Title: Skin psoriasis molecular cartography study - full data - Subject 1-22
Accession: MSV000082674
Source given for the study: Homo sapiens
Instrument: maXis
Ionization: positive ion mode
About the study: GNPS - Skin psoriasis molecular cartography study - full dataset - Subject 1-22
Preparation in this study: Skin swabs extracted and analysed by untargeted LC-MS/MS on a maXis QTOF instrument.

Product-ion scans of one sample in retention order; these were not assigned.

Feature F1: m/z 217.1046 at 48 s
mz:99.0444 int:2
mz:113.0592 int:3
mz:137.0943 int:3
mz:139.0779 int:3
mz:140.0450 int:2
mz:141.0540 int:4
mz:148.0856 int:3
mz:156.1372 int:3
mz:162.0537 int:2
mz:177.0540 int:3
mz:180.1141 int:2
mz:181.0883 int:3
mz:183.1140 int:2
mz:188.1011 int:4
mz:189.9738 int:2
mz:193.0021 int:2
mz:198.9537 int:3
mz:199.0741 int:2
mz:199.1091 int:3
mz:200.0005 int:3
mz:217.1044 int:100

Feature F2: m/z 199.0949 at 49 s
mz:85.0261 int:5
mz:103.0347 int:10
mz:109.0638 int:10
mz:111.0818 int:10
mz:121.0671 int:7
mz:123.0461 int:7
mz:127.0389 int:8
mz:135.0803 int:16
mz:139.0722 int:9
mz:145.0428 int:3
mz:148.9607 int:11
mz:152.0948 int:10
mz:153.0497 int:7
mz:153.0879 int:6
mz:154.0834 int:6
mz:155.0695 int:10
mz:159.1365 int:6
mz:162.0727 int:8
mz:163.0601 int:10
mz:164.0805 int:9
mz:173.1200 int:10
mz:180.0591 int:8
mz:180.0911 int:10
mz:181.0878 int:18
mz:181.1194 int:6
mz:182.0875 int:8
mz:182.1336 int:7
mz:183.0685 int:8
mz:199.0932 int:100

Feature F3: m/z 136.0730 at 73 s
mz:89.0586 int:7
mz:95.0474 int:2
mz:107.0825 int:3
mz:115.0463 int:7
mz:117.9579 int:6
mz:127.0348 int:9
mz:136.0733 int:100

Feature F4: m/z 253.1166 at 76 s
mz:101.0656 int:23
mz:107.0815 int:13
mz:111.0796 int:15
mz:127.1150 int:15
mz:152.0287 int:13
mz:161.0795 int:16
mz:176.1418 int:17
mz:177.0694 int:12
mz:178.0628 int:12
mz:178.0876 int:11
mz:181.0051 int:19
mz:195.1324 int:7
mz:195.1806 int:14
mz:199.0650 int:20
mz:201.0930 int:8
mz:205.0369 int:12
mz:206.0362 int:12
mz:209.1158 int:14
mz:217.0923 int:14
mz:217.1213 int:18
mz:218.1989 int:14
mz:219.1072 int:9
mz:219.1425 int:14
mz:222.0667 int:18
mz:233.0666 int:20
mz:234.9535 int:9
mz:235.1126 int:100
mz:237.1304 int:6
mz:238.1271 int:8

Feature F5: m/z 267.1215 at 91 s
mz:107.0891 int:10
mz:109.0993 int:5
mz:114.0933 int:8
mz:118.0928 int:6
mz:123.0689 int:14
mz:135.0798 int:10
mz:143.1026 int:9
mz:153.0529 int:7
mz:154.0862 int:7
mz:158.0724 int:9
mz:168.1113 int:12
mz:173.1127 int:8
mz:181.0910 int:9
mz:193.1196 int:11
mz:199.0648 int:4
mz:202.0914 int:9
mz:204.1086 int:12
mz:207.1135 int:6
mz:208.9782 int:6
mz:209.1226 int:7
mz:221.1259 int:7
mz:231.1414 int:5
mz:231.2048 int:5
mz:247.0377 int:10
mz:248.9533 int:8
mz:249.0928 int:17
mz:249.1426 int:4
mz:249.1812 int:12
mz:251.1846 int:9
mz:262.7257 int:7
mz:263.0243 int:5
mz:267.1203 int:100

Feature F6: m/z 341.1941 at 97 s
mz:101.0618 int:5
mz:105.0343 int:10
mz:116.0796 int:5
mz:125.0020 int:5
mz:149.0570 int:4
mz:153.0642 int:5
mz:163.0775 int:28
mz:181.0865 int:60
mz:182.0815 int:9
mz:183.0995 int:100
mz:184.1027 int:7
mz:185.1030 int:5
mz:201.0680 int:4
mz:207.1044 int:5
mz:209.1693 int:5
mz:210.1237 int:4
mz:215.0555 int:8
mz:237.1393 int:4
mz:265.1440 int:8
mz:275.0100 int:5
mz:288.0951 int:4
mz:325.1531 int:4
mz:339.1525 int:6

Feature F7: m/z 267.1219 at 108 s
mz:107.0908 int:9
mz:109.0987 int:9
mz:117.0896 int:4
mz:123.0787 int:11
mz:125.0591 int:5
mz:132.1017 int:7
mz:133.0421 int:6
mz:135.0769 int:10
mz:137.1008 int:6
mz:141.1307 int:3
mz:162.9742 int:7
mz:167.1058 int:7
mz:171.1110 int:8
mz:181.0517 int:7
mz:185.1147 int:10
mz:200.0606 int:6
mz:203.0542 int:6
mz:205.0495 int:9
mz:205.0834 int:7
mz:209.0853 int:5
mz:209.1155 int:10
mz:214.1272 int:6
mz:224.1355 int:4
mz:227.0005 int:5
mz:230.0308 int:7
mz:232.0583 int:6
mz:232.0972 int:10
mz:248.9209 int:9
mz:249.0606 int:6
mz:249.1499 int:6
mz:250.1474 int:12
mz:251.1273 int:6
mz:251.1890 int:4
mz:265.0571 int:6
mz:265.2016 int:5
mz:267.1200 int:100

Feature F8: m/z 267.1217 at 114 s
mz:87.0466 int:5
mz:93.0706 int:7
mz:99.0435 int:14
mz:127.0711 int:6
mz:129.0214 int:6
mz:135.0821 int:8
mz:137.0632 int:5
mz:139.0528 int:7
mz:141.0551 int:6
mz:153.0937 int:4
mz:163.0742 int:5
mz:176.9843 int:5
mz:187.1159 int:5
mz:195.0293 int:5
mz:200.0896 int:7
mz:203.1242 int:5
mz:205.1292 int:5
mz:207.1012 int:5
mz:207.1393 int:4
mz:208.0767 int:6
mz:215.1146 int:5
mz:231.0882 int:5
mz:231.2136 int:5
mz:232.1455 int:9
mz:233.2375 int:4
mz:237.0780 int:8
mz:239.1465 int:5
mz:244.0222 int:5
mz:245.0329 int:5
mz:247.1515 int:5
mz:248.1022 int:4
mz:249.1354 int:8
mz:249.2268 int:5
mz:250.0710 int:4
mz:251.1819 int:5
mz:267.1224 int:100

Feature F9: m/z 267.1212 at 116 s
mz:96.0918 int:6
mz:97.0673 int:9
mz:120.0794 int:6
mz:121.1046 int:7
mz:131.0682 int:6
mz:139.0520 int:5
mz:162.0356 int:4
mz:163.1141 int:4
mz:180.1341 int:2
mz:181.0833 int:6
mz:185.0891 int:5
mz:185.1085 int:5
mz:187.1116 int:5
mz:192.0793 int:5
mz:198.9859 int:6
mz:203.1289 int:8
mz:204.1816 int:5
mz:207.0724 int:9
mz:209.0851 int:7
mz:209.1195 int:6
mz:231.0136 int:4
mz:231.0534 int:9
mz:231.0987 int:7
mz:231.1365 int:4
mz:237.0535 int:6
mz:248.1035 int:7
mz:249.0885 int:6
mz:251.1858 int:13
mz:265.1461 int:3
mz:267.1222 int:100

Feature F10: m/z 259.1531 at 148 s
mz:85.0622 int:15
mz:99.0428 int:45
mz:101.0586 int:36
mz:111.0801 int:32
mz:119.0829 int:15
mz:123.0823 int:21
mz:127.0754 int:27
mz:131.0743 int:19
mz:139.0779 int:43
mz:146.0450 int:29
mz:147.0879 int:18
mz:151.0747 int:29
mz:153.0901 int:37
mz:155.1070 int:59
mz:162.0849 int:16
mz:165.0912 int:56
mz:172.0945 int:15
mz:181.1246 int:26
mz:183.1010 int:16
mz:189.0933 int:18
mz:199.0952 int:25
mz:201.1073 int:21
mz:205.0818 int:20
mz:205.1228 int:38
mz:207.1031 int:40
mz:211.1366 int:23
mz:214.1568 int:19
mz:223.1342 int:100
mz:225.1096 int:19
mz:225.1480 int:45
mz:226.1539 int:22
mz:241.1088 int:37
mz:241.1428 int:61
mz:242.1468 int:21
mz:243.1240 int:41
mz:259.1569 int:79

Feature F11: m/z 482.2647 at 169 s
mz:117.0915 int:3
mz:137.0596 int:3
mz:175.0756 int:2
mz:184.0748 int:8
mz:187.0730 int:3
mz:205.0839 int:7
mz:206.0883 int:3
mz:207.0994 int:8
mz:209.1199 int:2
mz:239.0901 int:21
mz:240.0941 int:4
mz:249.1082 int:4
mz:257.1158 int:4
mz:261.1062 int:3
mz:265.1116 int:7
mz:265.1395 int:12
mz:266.1462 int:5
mz:267.1174 int:10
mz:267.1563 int:51
mz:268.1614 int:6
mz:281.1451 int:2
mz:285.1228 int:3
mz:303.1233 int:6
mz:315.1219 int:5
mz:321.1321 int:3
mz:332.1147 int:2
mz:480.2198 int:3
mz:482.2629 int:100

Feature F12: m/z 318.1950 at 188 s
mz:80.0526 int:7
mz:87.0420 int:7
mz:89.0595 int:65
mz:99.0434 int:5
mz:101.0594 int:6
mz:102.0682 int:8
mz:111.0832 int:5
mz:133.0862 int:100
mz:134.0904 int:9
mz:147.0444 int:7
mz:149.0596 int:5
mz:155.0983 int:12
mz:165.0196 int:5
mz:165.0902 int:4
mz:167.0331 int:44
mz:168.0359 int:4
mz:177.1137 int:36
mz:183.1014 int:12
mz:199.1231 int:8
mz:221.1377 int:21
mz:239.1485 int:5
mz:240.1501 int:5
mz:245.1353 int:4
mz:265.1671 int:4
mz:283.1537 int:47
mz:284.1690 int:6
mz:300.1607 int:5
mz:318.1925 int:16
